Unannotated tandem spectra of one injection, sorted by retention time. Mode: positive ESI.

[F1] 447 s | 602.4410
{"mz_array": [130.166, 179.066, 183.172, 195.110, 207.070, 225.074, 233.088, 243.057, 275.159, 281.144, 282.140, 310.247, 321.153, 322.182, 359.181, 362.183, 376.156, 378.183, 385.385, 432.849, 433.259, 434.269, 457.321, 463.256, 490.318, 491.316, 493.275, 515.349, 517.362, 545.374, 560.473, 563.249, 565.357, 598.926, 600.415, 602.443],
 "intensity_array": [9, 16, 10, 10, 20, 29, 10, 16, 11, 9, 9, 7, 7, 7, 7, 15, 8, 9, 8, 7, 6, 8, 8, 10, 21, 6, 18, 13, 10, 24, 13, 7, 7, 8, 22, 100]}

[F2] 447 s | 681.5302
{"mz_array": [71.086, 93.071, 106.077, 117.088, 121.067, 149.059, 153.058, 161.062, 163.076, 179.070, 181.050, 182.053, 189.045, 191.076, 199.048, 207.064, 208.072, 209.081, 225.079, 235.058, 236.066, 243.093, 253.072, 254.074, 309.133, 311.120, 321.165, 327.144, 328.147, 370.234, 471.122, 519.369, 526.219, 526.361, 572.427, 617.522],
 "intensity_array": [7, 7, 6, 6, 7, 6, 7, 8, 42, 21, 93, 32, 7, 10, 6, 42, 7, 39, 7, 48, 10, 9, 100, 25, 7, 7, 6, 6, 6, 6, 10, 9, 7, 6, 7, 11]}

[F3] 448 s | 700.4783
{"mz_array": [145.062, 163.071, 181.049, 207.064, 209.087, 210.086, 217.090, 228.131, 235.063, 247.140, 253.072, 254.073, 255.079, 256.129, 274.144, 275.145, 302.141, 309.131, 320.147, 321.149, 326.266, 329.833, 365.781, 367.142, 401.260, 479.258, 528.333, 529.311, 535.331, 588.349, 591.386, 592.383, 640.446, 647.429, 698.951, 700.475],
 "intensity_array": [13, 16, 48, 11, 32, 12, 9, 36, 22, 8, 100, 14, 11, 15, 8, 12, 12, 8, 18, 11, 9, 8, 8, 14, 9, 93, 29, 10, 8, 15, 98, 11, 14, 16, 7, 83]}

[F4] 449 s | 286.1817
{"mz_array": [119.096, 175.058, 184.078, 186.059, 188.065, 189.067, 200.064, 216.103, 230.147, 240.136, 247.130],
 "intensity_array": [14, 100, 13, 41, 30, 17, 16, 12, 11, 14, 15]}

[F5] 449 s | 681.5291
{"mz_array": [120.086, 163.073, 172.112, 179.071, 181.050, 182.055, 191.077, 207.066, 208.067, 209.077, 225.077, 228.141, 235.063, 236.057, 237.054, 243.089, 253.071, 254.077, 260.174, 263.123, 271.092, 290.235, 298.195, 320.158, 383.147, 439.185, 495.254, 551.322, 552.326, 591.071, 607.387, 608.408, 620.341, 643.283, 663.451, 678.403],
 "intensity_array": [11, 21, 10, 16, 100, 14, 7, 29, 7, 11, 15, 9, 26, 7, 6, 6, 91, 10, 6, 7, 6, 6, 7, 13, 10, 8, 6, 18, 7, 8, 19, 14, 6, 6, 17, 7]}

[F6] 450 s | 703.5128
{"mz_array": [122.106, 161.057, 171.152, 230.148, 245.140, 246.139, 253.098, 254.072, 258.150, 274.146, 286.130, 289.086, 293.142, 322.158, 367.120, 377.206, 390.191, 459.311, 461.255, 479.256, 480.259, 488.291, 489.334, 511.274, 517.314, 528.324, 535.332, 536.326, 552.321, 577.330, 591.385, 592.387, 636.110, 700.480, 701.469, 703.510],
 "intensity_array": [2, 2, 3, 2, 2, 2, 2, 2, 2, 4, 3, 2, 2, 2, 3, 2, 2, 2, 2, 17, 3, 2, 2, 3, 2, 4, 2, 2, 2, 2, 16, 8, 2, 4, 7, 100]}

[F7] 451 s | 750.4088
{"mz_array": [88.117, 207.121, 271.102, 272.079, 431.111, 576.381, 608.367, 631.424, 638.282, 664.472, 685.429, 693.345, 709.377, 710.379, 711.375, 712.368, 745.417],
 "intensity_array": [9, 6, 6, 5, 4, 6, 6, 4, 5, 4, 5, 9, 100, 29, 56, 22, 5]}

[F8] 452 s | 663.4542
{"mz_array": [130.159, 307.116, 327.077, 328.087, 342.775, 363.181, 379.167, 383.143, 384.137, 385.150, 439.206, 440.209, 495.266, 496.269, 497.268, 551.329, 552.331, 553.344, 559.070, 607.395, 608.407, 663.449],
 "intensity_array": [2, 6, 9, 3, 3, 5, 2, 29, 9, 2, 46, 14, 100, 17, 5, 74, 24, 7, 2, 25, 7, 6]}

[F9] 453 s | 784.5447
{"mz_array": [118.091, 122.097, 123.097, 124.081, 187.223, 293.100, 361.177, 417.199, 439.198, 495.267, 496.256, 551.322, 552.336, 553.613, 607.391, 663.448],
 "intensity_array": [3, 100, 11, 7, 4, 3, 3, 2, 4, 5, 5, 10, 2, 3, 5, 5]}

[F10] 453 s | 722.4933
{"mz_array": [240.068, 308.107, 325.118, 327.098, 332.143, 364.176, 383.144, 384.148, 386.162, 439.202, 440.202, 495.263, 495.668, 496.271, 497.266, 498.303, 514.034, 551.332, 552.336, 607.394, 608.391, 609.374, 635.326, 663.461, 664.456, 670.816, 671.113, 680.891, 685.434, 686.434, 703.441],
 "intensity_array": [3, 4, 4, 4, 3, 4, 7, 4, 3, 23, 12, 68, 2, 15, 8, 6, 3, 48, 19, 45, 18, 4, 3, 9, 6, 3, 3, 3, 100, 12, 3]}

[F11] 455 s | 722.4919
{"mz_array": [168.132, 307.170, 327.074, 383.148, 384.142, 394.830, 401.393, 439.210, 440.222, 495.272, 496.275, 497.279, 498.662, 551.335, 552.336, 553.331, 566.833, 569.340, 581.264, 607.397, 608.402, 609.416, 663.462, 664.450, 682.644, 685.441, 686.488, 703.473],
 "intensity_array": [5, 4, 10, 12, 4, 3, 6, 50, 9, 69, 20, 6, 4, 45, 17, 5, 6, 4, 3, 40, 12, 2, 18, 4, 5, 100, 6, 6]}

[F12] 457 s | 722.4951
{"mz_array": [115.111, 251.015, 258.165, 324.166, 383.143, 384.161, 415.107, 439.209, 440.205, 441.205, 445.500, 495.272, 496.280, 499.372, 503.440, 551.334, 552.333, 582.277, 595.906, 607.396, 608.410, 609.399, 647.451, 660.086, 663.459, 663.952, 664.461, 665.458, 685.441, 686.432, 687.295, 703.454, 720.480],
 "intensity_array": [4, 3, 2, 2, 9, 4, 2, 13, 10, 5, 2, 30, 12, 3, 3, 28, 16, 2, 5, 26, 10, 6, 3, 3, 6, 5, 5, 4, 100, 17, 4, 4, 3]}

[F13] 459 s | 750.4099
{"mz_array": [83.062, 84.914, 86.099, 88.112, 130.159, 165.087, 291.194, 322.194, 351.181, 387.202, 411.154, 427.073, 429.395, 503.252, 572.214, 592.238, 631.438, 632.453, 685.452, 686.437, 693.355, 694.372, 695.455, 696.363, 709.383, 709.672, 710.383, 711.385, 712.386, 712.519, 748.584],
 "intensity_array": [14, 10, 8, 11, 7, 14, 7, 7, 8, 13, 9, 12, 9, 8, 14, 8, 7, 10, 14, 11, 7, 11, 8, 9, 100, 10, 43, 32, 10, 8, 7]}

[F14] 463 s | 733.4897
{"mz_array": [143.103, 149.113, 157.101, 187.074, 193.085, 205.071, 206.077, 207.057, 215.070, 217.081, 233.078, 238.066, 248.133, 261.075, 275.115, 279.087, 288.197, 289.137, 297.099, 305.169, 337.178, 373.193, 432.170, 436.194, 473.363, 544.320, 561.343, 562.330, 577.896, 581.343, 621.353, 658.095, 663.509, 673.484, 730.503, 733.482],
 "intensity_array": [7, 9, 8, 15, 7, 13, 9, 8, 13, 17, 19, 9, 8, 21, 8, 47, 7, 8, 31, 8, 10, 8, 8, 7, 9, 7, 25, 10, 8, 10, 11, 7, 7, 16, 21, 100]}

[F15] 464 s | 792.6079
{"mz_array": [130.161, 131.163, 176.987, 220.078, 235.086, 246.149, 260.163, 261.170, 272.195, 279.084, 282.095, 288.241, 334.247, 467.805, 607.355, 685.852, 729.492, 788.894, 789.555],
 "intensity_array": [100, 20, 5, 6, 7, 6, 18, 14, 7, 6, 8, 4, 5, 5, 4, 8, 5, 7, 4]}

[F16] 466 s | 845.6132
{"mz_array": [185.103, 187.077, 189.093, 207.106, 215.066, 218.087, 233.088, 235.101, 260.161, 279.086, 297.095, 298.096, 298.205, 299.119, 307.176, 312.213, 314.214, 316.258, 317.154, 335.249, 360.158, 379.089, 403.279, 449.221, 488.248, 561.337, 621.325, 622.374, 623.360, 647.460, 673.463, 733.479, 734.537, 785.584, 842.631, 845.613],
 "intensity_array": [11, 8, 9, 38, 15, 19, 14, 15, 9, 40, 38, 17, 11, 8, 12, 15, 9, 13, 8, 12, 8, 10, 8, 15, 10, 19, 11, 12, 14, 10, 17, 9, 12, 8, 10, 100]}

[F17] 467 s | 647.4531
{"mz_array": [105.003, 139.077, 169.083, 172.105, 181.048, 188.106, 193.051, 198.096, 211.068, 213.068, 229.068, 254.084, 258.155, 286.148, 289.240, 304.171, 318.259, 322.167, 332.225, 378.225, 396.299, 405.193, 423.205, 424.205, 451.276, 475.200, 479.252, 491.342, 505.357, 534.348, 535.320, 537.343, 642.238, 644.469, 645.482, 647.449],
 "intensity_array": [6, 5, 3, 4, 6, 5, 4, 3, 4, 5, 5, 3, 5, 7, 3, 5, 4, 7, 4, 3, 4, 6, 8, 6, 4, 4, 3, 4, 3, 4, 23, 5, 5, 4, 4, 100]}

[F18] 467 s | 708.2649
{"mz_array": [147.120, 159.074, 226.950, 299.017, 304.971, 315.056, 317.038, 333.067, 335.043, 357.035, 361.066, 383.087, 384.099, 385.082, 415.115, 433.125, 439.426, 446.034, 461.078, 498.048, 555.110, 595.144, 596.154, 611.189, 613.168, 651.208, 652.218, 653.208, 667.242, 668.245, 669.233, 670.235, 671.236, 685.249, 705.490, 708.269],
 "intensity_array": [3, 3, 5, 3, 3, 6, 10, 10, 3, 3, 5, 12, 3, 3, 4, 9, 3, 3, 3, 3, 3, 4, 5, 3, 3, 13, 4, 4, 100, 25, 64, 14, 4, 6, 2, 6]}

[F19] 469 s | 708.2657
{"mz_array": [226.961, 232.137, 259.150, 265.104, 279.108, 299.027, 315.058, 317.042, 319.035, 327.057, 333.063, 343.048, 359.041, 361.068, 369.059, 383.093, 385.082, 386.089, 399.099, 401.111, 405.014, 433.129, 440.203, 461.070, 463.073, 551.339, 651.212, 652.214, 653.200, 666.140, 667.242, 668.241, 669.239, 670.252, 671.238, 672.237],
 "intensity_array": [4, 3, 3, 4, 3, 6, 8, 6, 5, 3, 9, 4, 3, 3, 3, 5, 3, 3, 3, 4, 3, 6, 3, 3, 3, 3, 13, 10, 7, 4, 100, 36, 45, 8, 6, 5]}

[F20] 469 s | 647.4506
{"mz_array": [207.069, 207.133, 211.059, 213.078, 214.090, 226.088, 245.123, 255.091, 295.069, 305.195, 332.157, 361.191, 363.144, 389.302, 423.206, 425.226, 461.285, 462.258, 472.094, 476.210, 477.330, 514.369, 535.331, 536.336, 537.330, 591.419, 614.409, 647.459],
 "intensity_array": [6, 6, 7, 27, 8, 6, 6, 7, 5, 5, 7, 7, 5, 6, 14, 4, 4, 7, 6, 4, 5, 5, 23, 18, 5, 4, 5, 100]}

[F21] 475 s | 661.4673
{"mz_array": [123.067, 133.062, 137.114, 161.063, 163.078, 179.070, 189.052, 197.074, 198.078, 199.093, 207.070, 225.080, 242.951, 243.090, 265.064, 273.112, 301.228, 304.109, 345.163, 377.194, 388.231, 389.249, 434.261, 437.211, 479.251, 489.311, 495.262, 546.199, 546.372, 549.332, 550.328, 552.339, 601.449, 658.495, 659.502, 661.464],
 "intensity_array": [3, 4, 5, 7, 4, 9, 6, 3, 4, 3, 5, 31, 3, 5, 7, 4, 3, 4, 4, 6, 3, 4, 4, 7, 5, 11, 3, 3, 4, 22, 10, 4, 8, 7, 10, 100]}

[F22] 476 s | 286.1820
{"mz_array": [128.044, 132.042, 146.060, 158.070, 159.098, 162.046, 172.079, 174.058, 175.064, 176.069, 186.058, 188.071, 189.078, 197.110, 199.093, 200.065, 202.103, 214.088, 284.199, 284.323, 286.185],
 "intensity_array": [9, 10, 10, 7, 10, 9, 10, 10, 57, 12, 94, 48, 17, 13, 8, 14, 14, 11, 8, 9, 100]}

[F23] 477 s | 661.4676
{"mz_array": [133.069, 151.078, 161.062, 162.065, 163.070, 179.069, 189.055, 197.083, 198.077, 207.065, 225.076, 226.080, 227.085, 243.091, 265.067, 304.125, 325.092, 355.202, 357.214, 377.190, 378.188, 434.257, 437.216, 487.392, 489.314, 490.320, 546.381, 547.382, 549.342, 550.339, 551.328, 601.442, 602.456, 658.500, 659.500, 661.466],
 "intensity_array": [2, 3, 9, 2, 3, 7, 5, 5, 2, 11, 48, 5, 3, 4, 3, 3, 2, 3, 2, 10, 4, 4, 5, 2, 17, 6, 4, 2, 14, 2, 2, 12, 8, 11, 6, 100]}

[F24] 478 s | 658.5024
{"mz_array": [105.068, 130.166, 147.089, 161.059, 163.086, 179.072, 189.063, 197.083, 198.077, 206.957, 207.065, 225.076, 226.081, 243.090, 258.153, 265.065, 322.124, 337.192, 345.233, 377.188, 418.006, 419.206, 434.258, 487.181, 489.319, 490.309, 544.358, 546.356, 547.373, 549.327, 593.851, 601.446, 602.444, 647.399, 656.473, 658.500],
 "intensity_array": [5, 4, 4, 18, 4, 24, 4, 17, 7, 5, 18, 100, 18, 17, 4, 6, 9, 4, 3, 13, 4, 3, 6, 4, 24, 5, 6, 3, 6, 13, 5, 17, 6, 3, 7, 46]}

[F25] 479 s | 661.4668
{"mz_array": [137.899, 151.074, 161.059, 162.062, 163.070, 169.050, 179.067, 180.076, 189.056, 207.068, 208.069, 225.077, 226.081, 227.100, 249.080, 265.084, 276.123, 297.251, 337.200, 338.200, 357.143, 377.197, 416.250, 435.267, 438.197, 472.106, 489.320, 490.330, 546.384, 549.343, 577.150, 601.449, 602.451, 658.507, 659.507, 661.468],
 "intensity_array": [3, 9, 10, 3, 3, 3, 7, 3, 3, 17, 9, 56, 8, 7, 3, 3, 3, 3, 3, 3, 3, 7, 3, 4, 3, 3, 19, 3, 3, 9, 3, 16, 7, 15, 8, 100]}

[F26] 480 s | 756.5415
{"mz_array": [150.127, 175.069, 181.048, 203.133, 226.963, 247.139, 256.138, 260.166, 261.164, 274.144, 284.125, 286.180, 288.178, 292.159, 293.155, 306.197, 317.191, 320.152, 321.161, 333.260, 360.147, 364.955, 372.236, 385.186, 472.264, 473.276, 502.310, 519.416, 533.361, 539.399, 584.391, 585.398, 644.426, 696.505, 753.523, 756.543],
 "intensity_array": [7, 8, 11, 9, 9, 8, 15, 9, 9, 9, 11, 10, 7, 23, 9, 7, 9, 76, 12, 8, 22, 8, 8, 8, 19, 14, 8, 7, 8, 8, 10, 15, 17, 16, 8, 100]}

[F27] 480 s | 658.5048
{"mz_array": [161.061, 179.078, 189.051, 197.092, 207.069, 208.069, 225.076, 243.096, 265.072, 377.192, 407.299, 434.240, 437.204, 445.324, 453.228, 474.200, 477.119, 489.315, 490.262, 525.865, 546.381, 549.359, 550.328, 576.415, 587.270, 601.444, 602.474, 632.422, 650.356, 656.568, 658.504],
 "intensity_array": [7, 17, 6, 7, 26, 5, 100, 7, 5, 14, 5, 7, 5, 6, 5, 5, 10, 11, 4, 6, 13, 16, 5, 5, 7, 35, 6, 5, 10, 10, 43]}

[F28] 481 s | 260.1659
{"mz_array": [104.052, 146.063, 147.070, 159.067, 175.063, 176.066, 177.074, 184.080, 186.062, 187.059, 188.075, 198.088, 200.066, 202.091, 214.097, 232.107, 240.267, 258.154, 260.169],
 "intensity_array": [4, 5, 14, 9, 45, 24, 4, 4, 9, 6, 14, 6, 4, 11, 5, 3, 6, 8, 100]}

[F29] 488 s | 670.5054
{"mz_array": [205.145, 256.814, 277.110, 291.161, 334.121, 367.113, 381.267, 399.260, 428.246, 444.040, 446.251, 447.260, 494.283, 530.390, 532.535, 558.372, 559.364, 560.532, 601.627, 605.417, 622.569, 629.522, 670.497],
 "intensity_array": [5, 10, 8, 8, 21, 7, 7, 5, 9, 4, 15, 5, 7, 5, 5, 35, 4, 7, 7, 5, 6, 5, 100]}

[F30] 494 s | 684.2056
{"mz_array": [91.064, 150.048, 167.054, 221.084, 225.046, 226.045, 227.043, 239.094, 240.094, 241.091, 281.053, 285.011, 286.009, 287.009, 295.098, 299.061, 304.024, 312.146, 324.978, 326.975, 340.033, 341.013, 342.014, 342.994, 355.075, 356.073, 357.067, 359.028, 360.027, 361.029, 385.233, 418.992, 429.088, 430.085, 431.081, 496.480],
 "intensity_array": [17, 8, 19, 31, 51, 9, 22, 44, 17, 11, 16, 19, 8, 9, 11, 39, 9, 8, 19, 9, 8, 32, 14, 8, 65, 37, 18, 100, 54, 16, 9, 13, 82, 21, 11, 11]}

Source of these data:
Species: Pseudomonas aeruginosa
Mass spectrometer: microTOF LC
Extract: ethyl acetate/methanol
Genotype: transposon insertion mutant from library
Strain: PA14
Data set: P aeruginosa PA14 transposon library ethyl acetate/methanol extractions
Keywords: proteomics
MassIVE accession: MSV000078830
